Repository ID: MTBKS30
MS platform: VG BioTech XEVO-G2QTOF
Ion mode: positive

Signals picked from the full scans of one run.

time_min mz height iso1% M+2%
7.36 449.112 2.4e2 - -
7.36 102.012 1.5e2 - -
7.36 355.097 1.2e2 - -
7.36 188.955 2.0e2 - -
7.36 195.991 1.9e2 - -
7.36 186.984 1.9e2 21 -
7.36 169.978 1.3e2 - -
7.37 143.036 1.5e2 - -
7.37 223.990 1.8e2 - -
7.37 635.305 1.2e2 - -
7.38 163.037 4.8e2 - -
7.38 184.986 4.4e2 - -
7.38 634.313 2.0e2 - -
7.38 355.100 1.2e2 - -
7.38 169.980 2.3e2 - -
7.39 295.226 1.6e2 - -
7.39 169.972 1.3e2 - -
7.41 90.506 4.5e2 - -
7.42 90.509 2.3e2 - -
7.42 171.142 1.6e2 - -
7.42 186.980 2.2e2 - -
7.42 149.930 2.1e2 - -
7.43 188.958 2.3e2 - -
7.43 186.983 2.1e2 - -
7.43 186.956 1.8e2 - -
7.43 141.983 1.8e2 - -
7.43 465.223 1.3e2 - -
7.44 184.984 3.8e2 - -
7.44 91.504 2.2e2 - -
7.44 90.503 2.2e2 - -
7.44 195.994 1.5e2 - -
7.44 449.107 1.4e2 - -
7.44 182.963 1.8e2 - -
7.44 223.987 1.6e2 - -
7.45 213.189 1.4e2 - -
7.45 171.993 1.2e2 - -
7.46 130.968 1.8e2 - -
7.46 111.521 2.7e2 - -
7.46 94.044 1.8e2 - -
7.46 154.990 1.3e2 - -
7.46 261.051 1.3e2 - -
7.47 113.017 2.4e2 - -
7.47 156.989 2.4e2 - -
7.47 153.130 2.1e2 - -
7.48 449.229 1.4e2 - -
7.48 253.220 1.4e2 - -
7.49 537.262 2.2e2 - -
7.50 537.253 2.7e2 - -
7.50 519.242 2.2e2 37 -
7.50 199.170 1.7e2 - -
7.50 269.211 1.6e2 - -
7.50 143.039 1.5e2 - -
7.51 130.049 2.1e2 - -
7.51 163.043 1.9e2 - -
7.51 190.962 1.4e2 - -
7.51 153.125 1.3e2 - -
7.52 190.956 2.3e2 - -
7.52 169.980 1.5e2 - -
7.53 110.022 2.9e2 - -
7.53 102.033 1.2e2 - -
7.53 90.502 2.5e2 - -
7.53 213.189 1.3e2 - -
7.53 149.934 1.3e2 - -
7.54 163.039 3.4e2 - -
7.54 147.929 1.5e2 - -
7.55 316.285 1.8e2 - -
7.55 154.990 1.6e2 - -
7.55 295.230 1.5e2 - -
7.57 113.017 2.5e2 - -
7.57 94.046 1.8e2 - -
7.57 186.957 1.8e2 - -
7.58 130.964 1.9e2 - -
7.58 224.168 1.5e2 - -
7.59 171.150 2.1e2 - -
7.59 142.123 1.3e2 - -
7.59 171.140 1.6e2 - -
7.59 148.058 1.2e2 - -
7.60 149.133 1.5e2 - -
7.60 182.983 2.0e2 - -
7.60 128.951 1.9e2 - -
7.61 130.969 1.2e2 - -
7.61 90.510 1.6e2 - -
7.61 110.018 2.7e2 - -
7.61 111.522 2.3e2 - -
7.61 186.979 2.0e2 - -
7.62 295.223 1.5e2 - -
7.62 213.182 1.4e2 - -
7.62 140.997 2.0e2 - -
7.63 449.110 2.2e2 - -
7.63 169.978 1.8e2 - -
7.63 185.152 1.7e2 - -
7.63 279.094 1.3e2 - -
7.63 355.100 1.9e2 - -
7.63 251.201 1.9e2 - -
7.63 91.503 1.7e2 - -
7.64 184.987 3.5e2 - -
7.64 253.216 1.2e2 - -
7.64 186.955 2.1e2 - -
7.64 188.955 1.3e2 - -
7.65 186.984 1.8e2 - -
7.65 147.932 1.5e2 - -
7.65 106.086 1.3e2 - -
7.66 269.210 2.6e2 - -
7.66 153.126 1.9e2 - -
7.66 171.149 1.4e2 - -
7.66 141.982 1.4e2 - -
7.66 113.019 1.2e2 - -
7.66 90.506 4.3e2 - -
7.66 186.960 1.7e2 - -
7.66 182.983 1.5e2 - -
7.66 143.039 1.5e2 - -
7.67 223.990 2.3e2 - -
7.67 148.062 1.6e2 - -
7.67 158.004 3.8e2 - -
7.67 251.197 1.8e2 - -
7.67 355.102 1.4e2 - -
7.67 242.282 1.3e2 - -
7.68 113.016 1.8e2 - -
7.68 147.937 1.9e2 - -
7.69 279.095 2.0e2 - -
7.69 131.531 1.3e2 - -
7.70 163.041 3.3e2 - -
7.70 449.104 1.9e2 - -
7.70 186.982 1.8e2 - -
7.70 149.931 1.8e2 - -
7.71 1059.337 2.0e2 - -
7.71 551.174 1.3e2 - -
7.74 316.105 4.1e2 - -
7.74 308.115 3.7e2 37 -
7.74 345.600 3.2e2 - -
7.74 305.571 3.2e2 - -
7.74 316.599 2.6e2 - -
7.74 1060.350 2.6e2 - -
7.74 346.107 2.1e2 - -
7.74 608.145 1.6e2 - -
7.74 326.594 1.5e2 - -
7.74 595.265 1.4e2 - -
7.76 1038.413 3.3e2 - -
7.76 550.151 3.2e2 - -
7.76 455.275 1.9e2 - -
7.76 580.184 1.8e2 - -
7.76 346.598 1.7e2 - -
7.77 556.253 2.3e2 - -
7.78 251.202 2.0e2 - -
7.78 213.183 1.6e2 - -
7.78 112.518 2.3e2 - -
7.78 552.212 2.0e2 - -
7.78 90.509 1.6e2 - -
7.78 199.991 1.2e2 - -
7.79 130.008 2.8e2 - -
7.79 279.230 1.2e2 - -
7.80 163.038 2.7e2 - -
7.80 128.948 2.0e2 - -
7.80 195.993 1.6e2 - -
7.80 182.959 1.5e2 - -
7.80 181.157 1.4e2 - -
7.80 128.952 1.3e2 - -
7.81 94.044 1.4e2 - -
7.81 325.597 1.2e2 - -
7.82 147.927 1.8e2 - -
7.82 149.930 1.7e2 - -
7.82 140.996 1.3e2 - -
7.82 89.506 1.3e2 - -
7.82 495.238 2.9e2 - -
7.83 186.979 2.4e2 - -
7.83 184.989 2.8e2 - -
7.83 269.210 1.9e2 - -
7.83 178.992 1.2e2 - -
7.84 130.052 1.2e2 - -
7.84 512.212 1.7e2 - -
7.85 111.521 3.2e2 - -
7.85 512.189 2.0e2 - -
7.85 182.965 1.7e2 - -
7.85 143.957 1.3e2 - -
7.86 139.989 3.2e2 - -
7.86 126.970 1.7e2 - -
7.86 197.151 1.4e2 - -
7.88 130.005 2.3e2 - -
7.88 169.976 2.2e2 - -
7.88 130.967 1.8e2 - -
7.88 223.981 1.6e2 - -
7.88 102.032 1.6e2 - -
7.88 182.961 1.5e2 - -
7.88 427.317 1.2e2 - -
7.89 158.000 3.4e2 - -
7.89 113.016 1.9e2 - -
7.89 188.960 1.5e2 - -
7.90 190.956 2.0e2 - -
7.90 281.247 2.9e2 - -
7.90 90.508 3.4e2 - -
7.90 199.167 1.5e2 - -
7.91 163.038 4.0e2 - -
7.91 156.988 1.7e2 - -
7.91 158.989 1.4e2 - -
7.91 213.185 1.4e2 - -
7.92 131.533 1.5e2 - -
7.92 102.034 1.5e2 - -
7.92 167.145 1.3e2 - -
7.92 227.201 2.1e2 - -
7.92 141.982 2.1e2 - -
7.92 113.015 2.0e2 - -
7.92 186.958 1.8e2 - -
7.92 185.156 1.2e2 - -
7.92 91.503 2.2e2 - -
7.92 153.125 1.6e2 - -
7.92 163.148 1.3e2 - -
7.92 171.149 1.2e2 - -
7.93 142.123 1.5e2 - -
7.93 295.226 2.2e2 - -
7.93 143.041 1.8e2 - -
7.93 154.990 1.2e2 - -
7.94 157.998 3.5e2 - -
7.94 269.209 2.2e2 - -
7.95 511.192 1.8e2 - -
7.96 158.957 2.3e2 - -
7.96 190.956 1.8e2 - -
7.96 182.963 2.1e2 - -
7.96 188.956 1.9e2 - -
7.97 158.004 3.3e2 - -
7.97 148.060 1.8e2 - -
7.97 160.096 1.3e2 - -
7.97 110.020 2.7e2 - -
7.97 199.171 1.6e2 - -
7.97 449.112 1.3e2 - -
7.98 130.051 2.1e2 - -
7.98 140.996 1.4e2 - -
7.98 153.133 1.3e2 - -
7.98 113.017 2.8e2 - -
7.99 511.199 2.3e2 - -
8.00 186.955 1.6e2 - -
8.00 185.151 1.4e2 - -
8.00 281.243 2.1e2 - -
8.00 199.167 1.4e2 - -
8.01 213.183 2.1e2 - -
8.01 269.207 1.5e2 - -
8.01 130.050 1.4e2 - -
8.02 182.960 2.9e2 - -
8.02 112.518 1.7e2 - -
8.02 171.146 1.5e2 - -
8.02 149.928 1.5e2 - -
8.02 188.957 2.8e2 - -
8.02 269.215 1.7e2 - -
8.02 186.957 1.2e2 - -
8.03 495.239 1.7e2 - -
8.03 94.043 1.2e2 - -
8.03 141.985 1.5e2 - -
8.03 527.202 1.2e2 - -
8.04 251.198 1.6e2 - -
8.04 184.994 1.4e2 - -
8.06 131.535 1.4e2 - -
8.06 186.980 2.3e2 - -
8.06 195.992 1.9e2 - -
8.06 190.958 1.7e2 - -
8.07 130.007 2.3e2 - -
8.07 147.928 1.9e2 - -
8.07 213.182 1.9e2 - -
8.07 279.228 1.7e2 - -
8.07 112.522 1.4e2 - -
8.07 182.959 1.4e2 - -
8.07 182.984 1.2e2 - -
8.07 139.987 4.6e2 - -
8.07 148.059 2.0e2 - -
8.07 355.105 1.4e2 - -
8.08 163.036 3.1e2 - -
8.08 156.990 2.1e2 - -
8.08 113.017 2.7e2 - -
8.08 223.987 1.7e2 - -
8.08 449.099 1.4e2 - -
8.08 171.990 1.2e2 - -
8.08 186.978 1.4e2 - -
8.09 153.128 2.1e2 - -
8.09 131.532 2.0e2 - -
8.09 184.980 2.3e2 - -
8.10 211.165 1.9e2 - -
8.10 184.083 1.6e2 - -
8.10 281.251 3.3e2 - -
8.10 171.148 1.4e2 - -
8.10 169.975 1.4e2 - -
8.10 251.194 1.2e2 - -
8.10 184.988 2.8e2 - -
8.10 130.010 2.1e2 - -
8.10 199.164 1.4e2 - -
8.10 527.191 1.2e2 - -
8.11 113.017 2.3e2 - -
8.11 213.187 2.0e2 - -
8.11 130.050 1.3e2 - -
8.11 111.521 4.7e2 - -
8.11 158.000 3.6e2 - -
8.11 129.127 2.2e2 - -
8.11 147.930 2.0e2 - -
8.11 91.501 1.8e2 - -
8.11 195.995 1.6e2 - -
8.11 227.200 1.4e2 - -
8.12 163.036 2.6e2 - -
8.12 449.107 1.4e2 - -
8.12 148.066 1.4e2 - -
8.12 293.209 1.4e2 - -
8.13 251.202 1.9e2 - -
8.13 131.534 1.6e2 - -
8.13 199.170 1.5e2 - -
8.13 91.505 2.1e2 - -
8.13 182.960 1.4e2 - -
8.13 110.020 2.0e2 - -
8.13 129.124 1.7e2 - -
8.13 279.232 1.7e2 - -
8.14 165.982 1.3e2 - -
8.14 149.932 1.6e2 - -
8.15 112.519 2.5e2 - -
8.15 449.114 1.4e2 - -
8.15 251.198 1.2e2 - -
8.15 269.212 2.0e2 - -
8.15 387.190 1.9e2 - -
8.15 158.003 2.9e2 - -
8.15 297.246 1.8e2 - -
8.15 223.983 1.2e2 - -
8.17 387.197 1.3e2 - -
8.17 157.999 2.8e2 - -
8.18 281.254 2.4e2 - -
8.18 130.964 1.5e2 - -
8.19 147.932 1.6e2 - -
8.19 251.193 1.4e2 - -
8.19 387.190 2.8e2 - -
8.19 130.005 1.9e2 - -
8.19 160.097 1.4e2 - -
8.19 239.198 1.3e2 - -
8.19 182.983 1.5e2 - -
8.19 190.955 1.4e2 - -
8.19 251.199 1.4e2 - -
8.20 281.248 2.9e2 - -
8.20 102.031 1.6e2 - -
8.20 199.164 1.4e2 - -
8.20 297.241 1.3e2 - -
8.20 131.533 2.4e2 - -
8.20 94.044 1.2e2 - -
8.20 153.128 1.2e2 - -
8.20 281.243 2.5e2 - -
8.20 149.133 1.8e2 - -
8.21 169.977 2.8e2 - -
8.23 195.992 1.6e2 - -
8.24 141.984 2.0e2 - -
8.24 449.106 1.9e2 - -
8.24 171.147 1.3e2 - -
8.24 151.036 1.2e2 - -
8.24 182.986 1.9e2 - -
8.25 90.505 3.4e2 - -
8.25 269.214 1.5e2 - -
8.25 111.520 3.7e2 - -
8.25 223.988 2.0e2 - -
8.25 199.135 1.8e2 - -
8.26 188.957 2.7e2 - -
8.26 186.977 1.9e2 - -
8.26 112.521 2.3e2 - -
8.26 148.062 2.2e2 - -
8.26 213.184 1.6e2 - -
8.27 113.017 2.5e2 - -
8.27 130.967 1.8e2 - -
8.27 224.162 1.5e2 - -
8.28 449.112 1.5e2 - -
8.28 110.022 1.4e2 - -
8.28 251.202 2.0e2 - -
8.28 227.198 1.3e2 - -
8.28 355.101 1.3e2 - -
8.29 158.000 2.7e2 - -
8.29 449.105 1.3e2 - -
8.29 186.983 2.8e2 - -
8.29 269.210 1.3e2 - -
8.30 153.127 1.3e2 - -
8.30 130.048 1.3e2 - -
8.30 169.087 1.3e2 - -
8.31 281.248 3.4e2 - -
8.31 335.258 3.4e2 - -
8.31 131.533 1.2e2 - -
8.31 295.227 2.3e2 - -
8.31 140.995 2.1e2 - -
8.31 112.522 1.9e2 - -
8.32 449.097 1.6e2 - -
8.32 158.987 1.5e2 - -
8.32 156.991 2.7e2 - -
8.33 279.231 2.8e2 - -
8.33 223.988 1.8e2 - -
8.33 94.045 1.5e2 - -
8.33 110.022 1.9e2 - -
8.33 295.233 1.8e2 - -
8.34 355.106 1.8e2 - -
8.34 140.992 1.3e2 - -
8.34 141.981 2.1e2 - -
8.34 91.506 1.8e2 - -
8.34 186.953 1.2e2 - -
8.34 160.983 1.2e2 - -
8.35 149.929 2.7e2 - -
8.35 111.117 2.0e2 - -
8.35 91.503 1.9e2 - -
8.35 148.059 2.4e2 - -
8.36 163.038 4.2e2 - -
8.36 281.248 2.8e2 - -
8.36 190.959 2.1e2 - -
8.36 130.966 1.6e2 - -
8.36 297.243 2.8e2 - -
8.36 147.931 1.8e2 - -
8.36 211.169 1.6e2 - -
